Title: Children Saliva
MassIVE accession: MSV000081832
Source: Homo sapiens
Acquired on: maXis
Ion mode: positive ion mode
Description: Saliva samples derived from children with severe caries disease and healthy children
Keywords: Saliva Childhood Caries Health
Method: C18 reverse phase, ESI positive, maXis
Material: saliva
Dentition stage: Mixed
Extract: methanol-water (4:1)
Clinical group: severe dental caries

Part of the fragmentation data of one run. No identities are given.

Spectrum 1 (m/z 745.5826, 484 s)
Mass RelativeIntensity
184.075 218
224.989 461
225.985 96
226.986 122
238.966 236
239.005 661
240.005 190
240.984 270
241.986 63
252.986 61
254.998 67
256.978 121
257.014 74
257.974 60
309.083 206
310.085 74
323.095 129
324.097 82
325.080 238
326.073 99
327.088 145
339.094 143
341.112 74
393.184 62
394.182 70
409.172 79
410.191 58
411.173 60
425.201 62
477.267 90
495.266 73
509.293 112
579.369 97
677.481 292
679.485 71
745.582 999

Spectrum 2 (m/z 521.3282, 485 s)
Mass RelativeIntensity
95.074 62
163.044 63
163.110 50
181.149 65
195.031 55
208.046 65
210.155 55
215.138 50
233.152 56
248.988 48
251.126 48
277.152 75
279.951 58
281.117 124
282.119 83
283.109 49
288.932 58
299.066 70
311.972 49
312.170 119
321.235 101
351.960 64
375.248 64
377.269 89
378.270 56
405.111 48
444.183 77
462.221 91
477.137 58
477.299 52
482.904 64
484.363 54
512.324 63
518.262 58
519.328 137
521.326 999

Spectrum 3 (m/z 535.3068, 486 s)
Mass RelativeIntensity
81.070 60
107.013 51
120.998 51
123.116 75
171.061 38
180.014 42
182.980 43
185.140 41
207.206 42
210.167 41
213.014 47
225.040 38
231.100 84
238.966 43
246.118 64
247.129 59
252.043 45
273.794 38
280.234 43
286.005 48
312.173 180
328.174 35
340.086 38
419.227 47
420.225 46
423.318 44
451.790 45
497.286 57
498.431 37
515.341 53
515.414 71
515.440 53
516.319 72
533.329 87
533.381 210
535.306 999

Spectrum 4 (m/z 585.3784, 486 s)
Mass RelativeIntensity
101.054 44
136.050 44
165.050 149
175.134 53
187.022 47
197.221 39
215.037 53
216.035 57
243.133 76
277.178 107
286.127 42
312.174 108
313.179 114
314.196 40
341.316 46
345.169 52
415.171 53
420.985 50
443.244 71
448.405 41
454.231 43
455.239 178
456.259 95
526.333 40
545.101 49
545.438 63
552.435 40
566.375 44
583.313 85
583.363 984
585.376 999

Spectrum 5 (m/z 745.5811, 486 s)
Mass RelativeIntensity
184.070 95
224.988 565
225.988 114
226.982 60
238.967 68
239.003 492
240.004 105
240.984 200
241.982 56
254.998 236
256.983 95
270.996 63
274.990 54
309.082 145
310.091 75
323.099 140
325.078 135
327.073 73
339.094 93
393.173 90
394.174 73
407.199 56
409.174 118
411.182 70
425.204 112
426.208 64
493.264 78
509.297 62
579.372 82
646.459 65
663.462 91
677.484 171
678.490 93
679.487 66
683.493 58
745.583 999

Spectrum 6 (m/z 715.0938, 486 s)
Mass RelativeIntensity
111.090 85
113.061 105
135.060 65
197.074 65
198.953 65
205.191 91
207.032 71
214.983 55
227.131 97
263.106 87
264.008 81
276.218 62
301.244 65
310.225 96
313.177 114
326.217 58
360.250 81
365.208 82
384.259 55
385.969 92
444.209 70
479.352 62
539.007 90
540.025 112
573.393 79
593.371 61
601.418 72
609.409 61
652.464 72
672.683 71
712.476 57
712.570 91
713.454 175
713.523 520
713.583 66
715.099 999

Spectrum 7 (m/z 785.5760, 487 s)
Mass RelativeIntensity
81.071 47
97.099 38
166.980 46
179.001 160
179.999 67
184.072 621
194.990 55
197.011 90
210.982 41
230.010 45
230.976 60
236.020 107
255.082 44
257.145 57
267.092 38
290.974 43
334.175 38
366.287 39
413.268 49
433.325 39
442.299 40
449.297 48
517.346 39
533.394 69
534.382 106
603.506 81
616.600 39
677.486 38
688.422 40
693.363 40
736.482 51
745.577 46
768.628 65
783.585 65
783.654 171
785.572 999

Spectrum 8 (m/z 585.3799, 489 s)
Mass RelativeIntensity
99.077 35
111.042 31
113.071 30
120.996 47
159.064 45
173.080 31
227.129 27
236.080 34
278.179 28
279.190 30
289.181 22
295.226 23
298.183 33
298.972 30
341.103 27
345.211 45
367.244 25
400.057 37
401.190 27
415.133 31
416.198 23
418.190 24
425.208 27
431.338 34
470.303 22
485.289 31
491.188 22
525.455 26
527.328 30
534.451 24
547.386 41
565.991 17
568.432 35
583.364 211
583.477 22
585.382 999

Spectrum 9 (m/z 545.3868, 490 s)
Mass RelativeIntensity
101.074 42
123.118 62
159.065 50
177.021 60
183.174 999
184.177 80
255.195 60
287.171 46
289.184 57
363.217 238
472.439 44
473.448 40
474.426 50
545.385 151

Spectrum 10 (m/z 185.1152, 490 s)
Mass RelativeIntensity
106.015 99
117.970 139
127.092 116
127.976 92
143.956 59
145.101 128
166.114 118
183.177 96
185.114 999

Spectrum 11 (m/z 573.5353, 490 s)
Mass RelativeIntensity
87.042 35
101.069 34
111.117 28
123.115 66
145.062 30
165.161 47
180.109 36
181.167 31
183.115 31
210.987 27
211.130 30
225.195 40
258.218 48
278.177 34
297.098 28
309.083 43
330.171 34
354.261 31
398.967 31
434.394 38
441.186 28
499.396 31
500.443 174
501.470 78
502.454 31
516.339 34
529.401 36
533.385 37
555.330 33
555.394 40
570.379 57
571.366 64
571.402 52
571.507 63
571.543 51
573.533 999

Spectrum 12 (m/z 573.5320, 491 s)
Mass RelativeIntensity
100.966 41
101.072 65
123.121 25
177.082 27
188.033 28
195.132 34
222.143 50
223.092 30
230.997 26
239.004 32
278.066 26
279.186 45
280.195 25
285.010 24
289.241 24
313.182 32
314.285 35
319.259 32
330.179 45
345.061 26
359.176 33
385.202 25
417.226 30
417.370 48
434.393 47
485.438 26
498.431 45
500.442 146
501.445 57
504.956 29
529.402 48
570.387 122
571.380 54
571.458 27
571.524 78
573.534 999

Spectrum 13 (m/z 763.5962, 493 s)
Mass RelativeIntensity
164.990 48
179.002 204
180.004 56
180.997 55
184.074 224
194.993 144
197.011 50
213.002 72
224.987 84
229.014 56
239.005 115
240.991 48
263.091 59
281.106 47
292.195 50
325.079 71
393.291 56
425.205 52
433.297 500
434.295 147
435.291 88
473.316 102
474.314 64
495.309 54
509.297 54
580.382 70
601.486 999
602.485 426
603.490 211
604.485 75
678.484 66
679.485 50
745.578 254
746.584 90
747.551 80
747.619 48

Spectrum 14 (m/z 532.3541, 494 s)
Mass RelativeIntensity
249.068 307
305.128 307
306.132 76
361.191 763
362.194 125
417.255 403
418.257 86
457.290 47
473.318 999
474.321 282
495.298 114
513.351 65

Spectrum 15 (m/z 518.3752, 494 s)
Mass RelativeIntensity
249.068 226
305.129 465
306.132 103
361.192 739
362.196 141
417.256 410
418.274 80
443.180 87
473.318 999
474.323 233
475.319 66
518.375 386

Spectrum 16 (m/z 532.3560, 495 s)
Mass RelativeIntensity
121.009 53
153.166 48
179.004 44
192.977 49
194.996 42
197.007 65
207.212 41
242.103 44
249.069 299
250.066 82
290.103 54
291.206 59
305.132 574
306.132 98
319.130 45
345.160 104
361.194 700
362.189 200
363.200 41
387.310 43
399.222 57
402.236 43
417.257 418
418.259 198
457.287 156
458.288 81
473.318 999
474.320 204
485.300 40
495.305 47
513.346 150
515.367 41
515.410 54

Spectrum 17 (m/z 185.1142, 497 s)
Mass RelativeIntensity
89.041 128
117.978 110
119.973 105
143.960 81
166.176 82
185.116 999

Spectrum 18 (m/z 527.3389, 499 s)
Mass RelativeIntensity
109.099 170
133.092 283
139.076 286
165.168 262
168.019 218
191.039 218
195.137 230
196.174 331
226.146 176
245.142 164
252.206 260
257.113 295
271.129 152
291.120 274
296.113 191
343.184 295
353.264 262
363.225 173
367.192 286
404.120 257
431.167 200
433.336 209
460.205 179
482.276 373
482.379 158
483.292 999
483.362 245
484.290 501
485.756 245
485.865 161
489.295 260
492.389 206
525.350 233
525.402 641
525.442 167
527.340 802

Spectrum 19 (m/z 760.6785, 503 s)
Mass RelativeIntensity
164.986 143
178.998 156
184.074 213
185.077 64
194.997 119
195.139 77
214.986 67
224.988 170
239.002 215
240.000 99
241.000 71
252.983 118
254.999 193
255.157 73
256.163 69
256.984 67
263.092 120
270.996 158
281.104 102
339.091 103
339.344 64
393.178 73
407.188 83
423.350 213
425.179 75
433.295 367
477.262 64
509.299 240
601.485 999
602.482 265
677.479 108
678.505 87
679.480 92
745.585 308
746.579 79
757.557 157

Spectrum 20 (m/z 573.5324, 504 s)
Mass RelativeIntensity
87.054 57
101.064 45
123.119 166
151.021 46
155.116 59
167.108 58
179.001 58
187.072 52
225.087 44
240.988 52
247.101 44
249.162 44
251.048 46
251.180 47
263.095 46
272.163 64
281.190 50
307.102 43
310.957 47
313.242 43
325.075 61
342.172 49
353.283 67
422.308 44
435.394 129
436.389 63
475.448 57
489.309 54
496.921 47
500.450 169
501.453 112
502.463 139
542.411 59
556.390 43
571.401 169
573.535 999

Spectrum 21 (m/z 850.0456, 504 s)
Mass RelativeIntensity
183.127 87
184.082 90
221.946 106
238.969 147
240.953 82
241.004 99
241.949 105
251.232 88
254.962 120
267.262 77
279.239 167
280.231 101
284.957 120
285.955 76
286.954 147
303.969 94
346.164 80
438.283 85
472.164 78
475.113 88
507.569 78
556.285 84
563.464 91
563.962 130
591.487 130
592.498 86
642.781 95
675.974 211
785.652 100
790.674 77
807.559 104
807.999 999
809.000 244
846.037 87
847.943 107
850.054 190

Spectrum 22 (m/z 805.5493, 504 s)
Mass RelativeIntensity
184.073 575
185.080 87
224.993 239
256.972 81
284.951 329
285.948 132
298.976 676
299.976 180
300.963 118
302.968 98
310.088 114
312.951 137
314.970 284
316.990 91
370.050 167
371.055 97
383.063 163
385.040 108
401.079 138
402.240 91
453.134 124
471.156 177
472.157 103
555.248 96
569.259 138
621.331 127
639.323 94
719.426 87
745.578 310
746.590 125
747.590 146
749.125 88
767.672 116
769.677 87
803.575 148
805.552 999

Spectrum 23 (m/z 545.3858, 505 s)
Mass RelativeIntensity
123.115 41
124.091 72
251.052 40
263.079 162
264.086 70
272.249 47
319.148 360
320.154 50
361.205 48
375.209 515
376.215 138
431.272 387
432.279 115
487.334 999
488.336 287
489.343 75
543.359 65

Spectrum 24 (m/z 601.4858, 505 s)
Mass RelativeIntensity
164.986 114
173.156 28
178.962 17
179.000 292
180.002 33
180.980 72
194.995 142
196.972 34
196.991 32
197.014 52
198.991 52
210.993 39
211.989 17
213.007 86
214.005 40
214.987 30
220.038 17
229.001 109
229.996 22
230.988 25
236.027 16
247.016 34
249.080 49
263.092 15
265.071 22
267.093 79
281.106 64
282.110 29
283.084 36
319.146 22
431.260 15
487.327 26
526.464 18
529.471 15
599.457 17
601.486 999

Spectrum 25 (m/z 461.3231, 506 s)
Mass RelativeIntensity
81.068 35
109.103 26
111.078 25
143.006 22
149.050 23
173.017 24
185.179 22
202.027 20
207.032 86
209.010 25
223.065 117
224.067 61
225.046 39
226.033 23
227.896 18
249.988 21
267.994 38
281.050 57
283.024 21
293.141 32
297.084 97
298.261 20
299.059 123
300.056 26
355.073 35
356.085 19
371.098 54
415.253 18
426.376 28
427.729 26
429.295 17
441.352 28
443.386 23
446.116 20
459.374 19
461.323 999

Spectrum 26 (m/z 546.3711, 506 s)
Mass RelativeIntensity
102.983 52
125.079 44
183.171 53
241.216 55
243.224 53
257.207 52
263.080 258
283.077 44
289.187 46
293.143 64
301.154 58
319.142 266
320.148 76
323.263 53
361.208 73
375.207 825
376.210 180
419.245 55
431.273 212
432.272 204
433.237 90
433.281 57
471.307 85
476.501 40
483.330 63
487.329 999
488.287 71
488.333 295
489.285 99
502.850 62
503.284 47
509.307 46
509.415 95
513.371 40
529.383 58
543.418 44

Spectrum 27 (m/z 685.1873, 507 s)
Mass RelativeIntensity
207.029 66
208.036 40
221.085 93
223.063 539
224.061 76
225.042 119
239.096 78
266.997 183
268.002 69
281.052 228
282.053 42
285.008 200
297.083 132
299.062 228
324.988 49
341.017 219
342.030 49
343.011 60
355.071 704
356.068 154
357.069 160
359.027 268
360.028 154
361.031 86
371.102 999
372.101 367
373.096 127
383.045 43
429.089 719
430.089 206
431.089 168
445.122 600
446.119 226
447.119 167

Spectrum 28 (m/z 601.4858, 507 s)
Mass RelativeIntensity
115.113 21
164.986 98
165.988 22
166.987 25
176.985 16
179.000 281
180.005 56
180.979 69
182.996 13
194.997 97
195.995 26
196.977 16
197.013 62
198.013 30
198.989 45
207.098 22
210.992 25
213.007 48
214.005 17
214.985 38
215.988 14
229.001 105
230.012 26
249.078 38
250.078 24
263.092 31
267.091 58
268.092 24
269.085 23
281.102 33
282.111 14
283.084 24
283.149 22
297.097 19
351.194 15
601.485 999

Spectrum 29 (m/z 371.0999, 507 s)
Mass RelativeIntensity
147.073 150
176.121 258
189.161 274
203.175 144
217.191 148
242.955 164
243.217 171
250.977 41
267.004 260
281.070 123
283.129 157
285.012 148
298.141 150
300.061 187
311.289 160
324.318 146
354.332 107
355.067 999
355.116 144
355.298 146
356.071 306
357.056 189
368.425 157
369.290 80
369.313 144
369.426 267
371.102 244

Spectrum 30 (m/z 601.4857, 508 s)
Mass RelativeIntensity
164.985 70
179.002 155
180.001 19
180.980 40
194.997 63
195.990 9
196.970 7
197.011 42
198.014 13
198.992 15
207.099 9
210.989 27
213.006 52
214.989 9
229.001 60
230.008 9
236.025 10
249.081 28
250.075 10
263.093 17
264.098 10
265.076 9
267.091 18
268.096 9
281.102 10
282.107 6
283.087 19
284.082 7
297.106 9
349.206 7
359.208 7
435.281 7
518.402 7
541.408 12
599.520 6
601.484 999

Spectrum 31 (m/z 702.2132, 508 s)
Mass RelativeIntensity
207.034 220
223.066 260
224.062 82
225.057 136
226.043 65
239.005 77
240.094 74
248.007 90
265.023 63
266.999 281
272.991 67
281.052 255
282.054 69
285.010 160
297.072 141
298.085 110
299.062 316
300.069 73
301.061 94
341.018 206
355.068 825
356.073 219
357.067 197
359.025 129
359.063 59
371.101 999
372.102 299
373.097 135
429.090 355
430.099 148
431.090 123
445.121 488
446.122 304
447.117 111
668.178 60
702.214 115

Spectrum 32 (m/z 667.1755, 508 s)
Mass RelativeIntensity
121.012 172
147.067 172
166.125 191
173.156 228
198.998 156
207.037 220
221.082 336
225.044 439
226.039 172
239.094 400
266.997 385
281.053 207
285.007 178
295.093 155
299.067 209
322.125 193
341.021 477
341.079 195
342.022 593
343.012 242
343.997 151
355.070 816
359.032 819
360.026 307
361.034 220
371.121 164
402.989 193
429.088 788
429.194 168
430.089 999
431.085 734
446.863 162
553.304 176
643.586 491
644.584 392
664.575 184

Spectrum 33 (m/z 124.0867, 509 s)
Mass RelativeIntensity
107.080 16
124.087 999

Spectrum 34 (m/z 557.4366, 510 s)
Mass RelativeIntensity
155.021 83
163.072 412
177.089 103
194.991 60
207.097 123
215.101 58
225.048 103
231.091 90
239.120 150
240.135 83
251.037 68
283.149 119
285.121 67
293.136 54
297.075 79
372.103 96
375.231 97
386.206 81
389.196 56
389.380 62
409.305 62
445.259 59
446.305 66
449.311 98
449.356 175
450.336 65
483.289 62
493.366 77
515.332 57
519.449 121
525.422 258
534.409 60
539.373 65
543.412 77
555.413 66
557.439 999

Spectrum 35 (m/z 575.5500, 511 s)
Mass RelativeIntensity
97.102 31
123.119 63
124.121 52
143.133 29
166.098 35
182.125 27
193.011 27
193.056 29
209.154 23
210.182 36
222.966 28
238.972 21
251.241 24
254.968 25
257.013 43
266.076 25
267.020 29
341.081 28
347.139 25
374.187 28
402.223 21
436.419 28
473.446 26
483.338 21
500.442 79
500.484 44
501.443 26
501.461 25
502.469 101
503.463 71
509.306 50
540.452 26
557.454 21
573.483 26
573.533 216
575.549 999

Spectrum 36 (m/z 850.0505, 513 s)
Mass RelativeIntensity
83.063 66
161.036 66
189.116 69
215.168 71
225.948 96
226.949 111
231.156 65
266.060 60
286.960 87
298.964 65
299.923 66
312.954 71
313.990 67
319.932 80
386.080 79
393.376 69
453.095 79
480.347 62
503.340 66
510.298 81
551.521 83
591.488 86
665.977 94
675.985 96
676.021 62
694.002 67
805.553 101
806.535 66
808.002 999
808.067 92
808.154 70
808.989 88
809.023 104
847.543 80
847.665 61
847.736 98

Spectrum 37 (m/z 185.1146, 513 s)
Mass RelativeIntensity
109.031 118
113.040 123
118.967 96
125.062 118
149.130 65
161.969 150
163.111 157
185.115 999

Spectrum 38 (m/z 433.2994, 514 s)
Mass RelativeIntensity
113.127 63
126.129 52
164.984 155
176.983 51
179.001 229
179.999 101
180.989 93
195.996 70
196.991 130
210.990 126
213.006 85
214.006 48
214.985 125
221.158 69
229.008 113
230.019 54
236.031 60
249.221 50
263.087 53
265.071 83
281.110 75
283.032 52
283.085 50
288.025 78
324.198 59
352.174 60
381.359 63
408.229 51
414.373 55
414.400 96
415.389 64
419.258 50
431.181 439
431.272 49
431.352 66
433.297 999

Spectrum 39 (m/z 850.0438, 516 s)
Mass RelativeIntensity
117.093 74
164.121 60
197.226 69
212.243 56
227.929 55
233.185 129
236.965 55
258.964 76
262.145 58
284.938 74
293.198 65
296.321 58
298.961 79
354.382 56
471.963 89
485.130 59
493.936 70
523.289 74
551.506 64
552.521 64
563.973 107
578.368 61
583.969 62
591.499 70
594.289 59
675.968 88
677.493 58
805.553 67
807.541 126
808.001 999
809.013 136
846.537 55
846.941 76
847.734 84
847.927 69
850.052 243

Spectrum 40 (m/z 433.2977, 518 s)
Mass RelativeIntensity
107.087 33
150.021 29
155.105 28
161.132 37
164.983 205
176.983 31
179.001 307
180.001 76
180.976 99
181.982 34
194.994 91
196.971 74
197.012 94
197.048 30
197.973 28
198.996 34
210.989 122
213.011 94
214.006 47
214.984 87
215.982 34
228.999 175
236.016 43
249.081 112
265.085 38
267.094 53
268.092 62
279.088 28
281.074 29
281.102 93
283.082 48
289.191 28
415.147 39
431.183 65
431.235 27
433.297 999
